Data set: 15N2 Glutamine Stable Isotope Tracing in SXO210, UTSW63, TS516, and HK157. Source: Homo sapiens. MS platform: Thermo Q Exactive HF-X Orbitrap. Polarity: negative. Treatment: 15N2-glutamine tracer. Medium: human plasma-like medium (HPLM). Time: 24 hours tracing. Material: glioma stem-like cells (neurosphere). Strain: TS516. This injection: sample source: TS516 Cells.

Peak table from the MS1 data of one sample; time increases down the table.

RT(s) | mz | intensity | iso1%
735 | 116.952 | 2.2e5 | -
735 | 194.957 | 1.6e5 | -
735 | 122.024 | 7.9e4 | -
736 | 76.970 | 1.1e5 | -
736 | 116.925 | 7.7e4 | -
736 | 99.009 | 5.2e4 | -
738 | 426.961 | 4.5e4 | -
739 | 116.931 | 7.9e4 | -
742 | 76.970 | 9.6e4 | -
744 | 168.986 | 1.1e5 | -
747 | 137.003 | 9.1e5 | -
747 | 165.019 | 8.1e5 | -
747 | 156.991 | 7.2e5 | -
747 | 99.006 | 5.3e5 | -
747 | 119.059 | 4.7e4 | -
750 | 112.937 | 1.5e5 | -
752 | 195.905 | 8.8e5 | -
752 | 156.991 | 7.1e5 | -
752 | 76.970 | 1.3e5 | -
753 | 310.902 | 4.5e4 | -
756 | 408.891 | 6.4e4 | -
757 | 140.986 | 5.3e4 | -
758 | 272.935 | 6.7e4 | -
759 | 176.010 | 1.8e5 | -
759 | 168.993 | 5.2e4 | -
760 | 137.003 | 9.8e5 | -
760 | 288.909 | 7.5e4 | -
763 | 134.047 | 8.1e4 | -
764 | 101.024 | 2.7e5 | -
766 | 201.025 | 1.2e5 | -
767 | 195.906 | 8.1e5 | -
767 | 204.005 | 4.7e5 | 10
767 | 160.015 | 3.4e5 | 9
767 | 117.009 | 7.9e4 | -
768 | 343.995 | 1.9e5 | -
768 | 168.987 | 9.7e4 | -
768 | 417.956 | 6.4e4 | -
768 | 499.946 | 5.2e4 | -
770 | 165.019 | 9.3e5 | -
770 | 358.018 | 3.1e5 | 14
770 | 111.009 | 2.3e5 | -
770 | 159.527 | 1.4e5 | -
770 | 461.990 | 6.5e4 | -
770 | 132.030 | 6.2e4 | -
770 | 170.997 | 5.1e4 | -
770 | 395.974 | 4.7e4 | -
770 | 477.964 | 4.7e4 | -
771 | 240.051 | 8.2e5 | 12
771 | 342.044 | 7.6e5 | 12
771 | 110.025 | 6.3e5 | -
771 | 364.026 | 2.3e5 | 12
771 | 380.000 | 1.9e5 | 15
771 | 284.041 | 1.4e5 | -
771 | 401.982 | 1.3e5 | -
771 | 386.008 | 1.0e5 | -
771 | 216.051 | 9.8e4 | -
771 | 440.008 | 9.5e4 | -
771 | 419.987 | 7.2e4 | -
771 | 483.985 | 6.5e4 | -
771 | 424.036 | 6.2e4 | -
771 | 294.993 | 5.7e4 | -
771 | 146.046 | 4.8e4 | -
771 | 499.959 | 4.5e4 | -
772 | 196.061 | 1.1e5 | -
772 | 366.002 | 4.8e4 | -
774 | 224.845 | 6.6e4 | -
774 | 74.033 | 4.7e4 | -
775 | 194.856 | 4.8e4 | -
777 | 145.098 | 6.6e5 | -
777 | 227.101 | 2.3e5 | -
777 | 136.943 | 2.1e5 | -
777 | 209.934 | 5.2e4 | -
778 | 110.940 | 1.2e5 | -
778 | 168.949 | 6.8e4 | -
778 | 227.913 | 6.0e4 | -
780 | 146.101 | 5.5e4 | -
781 | 142.929 | 1.4e5 | -
781 | 325.161 | 6.1e4 | -
781 | 203.057 | 5.4e4 | -
782 | 96.977 | 4.8e4 | -
785 | 194.910 | 6.1e4 | -
785 | 211.939 | 5.0e4 | -
785 | 252.944 | 5.0e4 | -
786 | 371.880 | 5.4e4 | -
786 | 385.111 | 4.6e4 | -
792 | 293.175 | 9.2e4 | -
793 | 168.986 | 5.0e4 | -
794 | 128.010 | 1.5e5 | -
794 | 168.948 | 7.7e4 | -
794 | 96.977 | 4.5e4 | -
795 | 156.991 | 7.0e5 | -
795 | 140.985 | 5.5e4 | -
795 | 384.959 | 4.7e4 | -
797 | 238.994 | 5.5e4 | -
800 | 165.019 | 9.0e5 | -
800 | 270.101 | 1.6e5 | -
805 | 165.019 | 8.9e5 | -
806 | 224.844 | 6.2e4 | -
807 | 87.009 | 2.1e5 | -
807 | 299.002 | 6.9e4 | -
807 | 169.031 | 6.4e4 | -
808 | 292.904 | 5.4e4 | -
811 | 173.104 | 8.0e5 | 6
812 | 154.947 | 4.8e5 | -
812 | 131.082 | 1.7e5 | -
813 | 140.986 | 4.8e4 | -
814 | 255.107 | 2.0e5 | -
814 | 309.170 | 4.4e4 | -
815 | 208.065 | 7.9e4 | -
816 | 224.844 | 5.6e4 | -
816 | 311.914 | 5.1e4 | -
816 | 242.052 | 4.5e4 | -
818 | 165.019 | 9.7e5 | -
819 | 208.934 | 4.4e5 | -
819 | 238.891 | 1.6e5 | -
819 | 194.904 | 6.9e4 | -
822 | 178.972 | 5.1e4 | -
823 | 156.991 | 7.1e5 | -
823 | 310.914 | 2.8e5 | -
823 | 251.947 | 6.6e4 | -
823 | 305.023 | 4.4e4 | -
824 | 572.843 | 9.2e4 | -
824 | 412.863 | 7.5e4 | -
824 | 168.949 | 6.5e4 | -
824 | 566.840 | 4.6e4 | -
824 | 384.834 | 4.4e4 | -
826 | 165.019 | 9.6e5 | -
826 | 430.860 | 7.7e4 | -
827 | 119.011 | 4.4e4 | -
828 | 286.912 | 1.0e5 | -
829 | 388.892 | 2.8e5 | -
829 | 76.970 | 1.3e5 | -
829 | 484.879 | 7.7e4 | 24
829 | 550.861 | 6.1e4 | -
829 | 178.972 | 4.7e4 | -
832 | 194.909 | 4.6e4 | -
833 | 396.889 | 6.8e4 | -
833 | 119.059 | 4.3e4 | -
834 | 164.011 | 4.9e4 | -
835 | 156.991 | 6.6e5 | -
835 | 224.844 | 5.6e4 | -
835 | 178.972 | 5.1e4 | -
835 | 184.938 | 4.7e4 | -
837 | 392.917 | 1.1e5 | -
839 | 217.029 | 2.0e5 | -
839 | 134.046 | 5.6e4 | -
840 | 168.949 | 6.6e4 | -
841 | 526.848 | 5.1e4 | -
842 | 119.059 | 5.6e4 | -
842 | 141.048 | 4.8e4 | -
844 | 250.947 | 5.5e5 | -
844 | 408.899 | 1.9e5 | -
844 | 588.817 | 5.0e4 | -
844 | 385.112 | 4.8e4 | -
846 | 94.993 | 5.3e5 | -
846 | 154.960 | 2.2e5 | -
846 | 120.972 | 6.1e4 | -
846 | 168.985 | 6.0e4 | -
846 | 179.021 | 5.0e4 | -
847 | 156.991 | 6.6e5 | -
847 | 217.029 | 1.8e5 | -
847 | 124.040 | 7.9e4 | -
847 | 510.876 | 6.1e4 | -
847 | 224.843 | 5.6e4 | -
847 | 109.040 | 4.6e4 | -
848 | 142.020 | 1.3e5 | -
849 | 410.928 | 6.7e4 | -
850 | 556.869 | 8.0e4 | -
850 | 390.888 | 4.9e4 | -
851 | 263.035 | 5.9e4 | -
853 | 210.931 | 2.0e5 | -
853 | 217.029 | 1.7e5 | -
853 | 490.840 | 7.5e4 | -
854 | 196.970 | 1.2e5 | -
854 | 470.894 | 1.0e5 | -
854 | 155.004 | 6.4e4 | -
854 | 494.866 | 5.2e4 | -
855 | 370.935 | 7.6e4 | -
856 | 75.009 | 2.1e5 | -
856 | 217.029 | 1.8e5 | -
856 | 115.040 | 1.4e5 | -
856 | 352.925 | 1.4e5 | 23
856 | 141.048 | 5.0e4 | -
856 | 408.906 | 5.0e4 | -
856 | 454.873 | 4.8e4 | -
857 | 292.958 | 2.2e5 | -
857 | 334.969 | 4.8e4 | -
858 | 121.031 | 1.0e5 | -
858 | 327.181 | 5.8e4 | -
858 | 448.871 | 5.4e4 | -
860 | 99.006 | 5.6e5 | -
861 | 156.991 | 7.3e5 | -
862 | 274.947 | 7.9e4 | -
862 | 332.951 | 5.6e4 | -
863 | 330.921 | 1.3e5 | -
863 | 180.017 | 9.9e4 | -
863 | 452.884 | 4.5e4 | -
864 | 214.981 | 4.4e5 | -
864 | 370.881 | 2.4e5 | -
864 | 434.928 | 6.3e4 | -
864 | 389.891 | 6.1e4 | -
864 | 194.910 | 4.9e4 | -
865 | 165.019 | 9.3e5 | -
865 | 256.991 | 3.5e5 | -
865 | 329.924 | 2.0e5 | -
865 | 438.899 | 7.3e4 | -
868 | 224.844 | 5.8e4 | -
868 | 139.007 | 4.9e4 | -
868 | 119.011 | 4.8e4 | -
869 | 172.970 | 3.7e5 | -
869 | 232.937 | 1.4e5 | -
870 | 94.993 | 5.2e5 | -
874 | 87.046 | 6.3e4 | -
875 | 92.011 | 4.6e5 | -
875 | 119.035 | 1.6e5 | -
875 | 169.029 | 1.5e5 | -
878 | 168.993 | 7.7e5 | -
878 | 384.982 | 7.1e5 | -
878 | 168.992 | 6.4e5 | -
878 | 168.949 | 4.6e5 | -
878 | 101.061 | 4.3e5 | -
878 | 168.982 | 1.5e5 | -
878 | 73.017 | 4.8e4 | -
879 | 168.947 | 4.7e5 | -
879 | 385.111 | 3.8e5 | 8
879 | 168.995 | 1.3e5 | -
881 | 169.028 | 2.3e5 | 11
881 | 385.013 | 8.3e4 | -
884 | 163.061 | 7.6e5 | -
884 | 384.832 | 6.5e5 | 9
884 | 165.986 | 5.2e5 | -
884 | 224.028 | 3.4e5 | 6
884 | 384.990 | 2.2e5 | 11
884 | 246.981 | 1.3e5 | -
884 | 402.084 | 1.1e5 | -
884 | 80.917 | 7.4e4 | -
884 | 85.004 | 7.0e4 | -
884 | 116.997 | 6.4e4 | -
885 | 240.059 | 3.9e5 | -
885 | 313.078 | 1.6e5 | -
885 | 384.930 | 1.0e5 | -
885 | 384.950 | 9.6e4 | -
885 | 297.047 | 7.2e4 | -
885 | 149.009 | 5.7e4 | -
886 | 196.984 | 2.5e5 | -
886 | 237.080 | 1.5e5 | -
886 | 362.969 | 8.7e4 | -
887 | 168.983 | 3.1e5 | -
887 | 76.988 | 2.1e5 | -
887 | 169.000 | 1.4e5 | -
887 | 385.008 | 8.6e4 | -
890 | 169.029 | 7.3e5 | -
890 | 101.061 | 6.8e5 | -
890 | 385.107 | 5.0e5 | -
890 | 164.061 | 7.0e4 | -
890 | 224.841 | 6.2e4 | -
892 | 168.947 | 1.8e5 | -
895 | 169.027 | 7.5e4 | -
896 | 384.982 | 9.3e5 | -
897 | 94.980 | 8.2e5 | -
898 | 384.956 | 5.6e5 | -
899 | 240.059 | 3.3e5 | 9
899 | 224.028 | 2.5e5 | -
899 | 196.984 | 2.2e5 | -
899 | 76.988 | 1.8e5 | -
899 | 313.078 | 1.3e5 | -
899 | 270.078 | 8.4e4 | -
899 | 197.058 | 6.7e4 | -
901 | 196.059 | 4.0e5 | -
901 | 384.827 | 3.9e5 | -
901 | 241.056 | 1.8e5 | -
901 | 91.022 | 1.5e5 | -
901 | 402.084 | 8.2e4 | -
902 | 92.011 | 2.1e5 | -
902 | 384.927 | 1.1e5 | -
902 | 78.919 | 7.1e4 | -
902 | 80.917 | 6.9e4 | -
903 | 101.061 | 8.2e5 | -
904 | 73.029 | 3.2e5 | -
904 | 224.843 | 1.1e5 | -
905 | 168.948 | 8.5e5 | -
906 | 384.832 | 6.1e5 | -
906 | 385.107 | 4.5e5 | -
906 | 384.943 | 8.0e4 | -
910 | 75.962 | 5.1e4 | -
912 | 169.030 | 7.9e5 | -
912 | 126.017 | 2.5e5 | -
913 | 73.029 | 4.2e5 | -
913 | 119.035 | 3.2e5 | -
915 | 168.977 | 1.8e5 | -
915 | 169.000 | 1.2e5 | -
915 | 385.007 | 8.0e4 | -
916 | 168.947 | 6.6e5 | -
916 | 168.997 | 9.7e4 | -
918 | 73.029 | 4.8e5 | -
920 | 169.031 | 2.3e5 | -
923 | 163.061 | 9.6e5 | -
925 | 196.984 | 3.1e5 | -
925 | 92.011 | 2.1e5 | -
925 | 246.981 | 1.6e5 | -
925 | 400.966 | 1.0e5 | -
925 | 386.115 | 6.0e4 | -
925 | 72.970 | 5.7e4 | -
925 | 85.029 | 5.6e4 | -
926 | 126.017 | 7.3e5 | -
926 | 165.986 | 5.0e5 | -
926 | 165.041 | 3.5e5 | -
926 | 96.244 | 2.5e5 | -
926 | 240.059 | 2.5e5 | -
926 | 224.028 | 2.4e5 | -
926 | 196.059 | 2.0e5 | -
926 | 84.009 | 1.8e5 | -
926 | 91.022 | 1.6e5 | -
926 | 96.245 | 1.4e5 | -
926 | 313.078 | 1.4e5 | -
926 | 263.035 | 1.2e5 | -
926 | 74.025 | 1.0e5 | -
926 | 149.009 | 9.1e4 | -
926 | 362.969 | 8.9e4 | -
926 | 334.974 | 8.0e4 | -
926 | 225.007 | 7.3e4 | -
926 | 196.970 | 6.9e4 | -
926 | 297.047 | 6.4e4 | -
926 | 93.018 | 5.2e4 | -
926 | 136.943 | 5.1e4 | -
926 | 300.891 | 4.8e4 | -
927 | 98.025 | 2.3e5 | -
927 | 76.988 | 2.0e5 | -
927 | 82.030 | 1.8e5 | -
927 | 107.025 | 1.5e5 | -
927 | 132.056 | 1.5e5 | -
927 | 124.051 | 1.4e5 | -
927 | 148.051 | 1.2e5 | -
927 | 120.056 | 1.2e5 | -
927 | 237.080 | 1.1e5 | -
927 | 99.020 | 1.1e5 | -
927 | 112.999 | 9.5e4 | -
927 | 116.035 | 8.1e4 | -
927 | 100.040 | 7.9e4 | -
927 | 102.019 | 7.1e4 | -
927 | 121.040 | 6.6e4 | -
927 | 85.004 | 6.5e4 | -
927 | 139.051 | 6.4e4 | -
927 | 130.041 | 6.4e4 | -
927 | 142.051 | 5.4e4 | -
927 | 146.987 | 5.2e4 | -
927 | 338.988 | 5.2e4 | -
927 | 80.917 | 5.1e4 | -
927 | 168.687 | 5.0e4 | -
927 | 100.004 | 4.9e4 | -
928 | 385.109 | 6.8e5 | -
928 | 109.040 | 6.4e5 | -
928 | 91.030 | 3.5e5 | -
928 | 86.025 | 1.8e5 | -
928 | 134.036 | 1.7e5 | -
928 | 96.009 | 1.6e5 | -
928 | 164.061 | 1.6e5 | -
928 | 224.844 | 1.3e5 | -
928 | 136.051 | 1.1e5 | -
928 | 165.058 | 1.1e5 | -
928 | 125.035 | 1.0e5 | -
928 | 137.940 | 1.0e5 | -
928 | 108.020 | 1.0e5 | -
928 | 232.924 | 9.9e4 | -
928 | 164.011 | 9.7e4 | -
928 | 212.075 | 7.1e4 | -
928 | 134.047 | 6.4e4 | -
928 | 138.067 | 6.1e4 | -
928 | 346.055 | 5.6e4 | -
928 | 123.020 | 5.6e4 | -
928 | 143.071 | 5.2e4 | -
928 | 129.019 | 4.5e4 | -
928 | 178.030 | 4.5e4 | -
928 | 164.046 | 4.4e4 | -
928 | 96.985 | 4.3e4 | -
928 | 179.056 | 4.3e4 | -
930 | 78.959 | 1.5e5 | -
930 | 111.020 | 1.4e5 | -
930 | 100.985 | 1.4e5 | -
930 | 97.041 | 1.3e5 | -
930 | 92.025 | 1.2e5 | -
930 | 114.019 | 1.1e5 | -
930 | 105.046 | 9.5e4 | -
930 | 95.025 | 9.2e4 | -
930 | 137.035 | 8.3e4 | -
930 | 129.092 | 8.2e4 | -
930 | 113.035 | 7.8e4 | -
930 | 110.036 | 7.5e4 | -
930 | 150.067 | 7.5e4 | -
930 | 107.036 | 7.1e4 | -
930 | 123.056 | 6.4e4 | -
930 | 145.052 | 5.4e4 | -
930 | 115.051 | 5.3e4 | -
930 | 93.009 | 5.2e4 | -
930 | 72.009 | 5.0e4 | -
930 | 227.202 | 4.7e4 | -
930 | 171.102 | 4.3e4 | -
931 | 87.045 | 9.7e5 | -
931 | 242.985 | 1.8e5 | -
931 | 75.009 | 9.5e4 | -
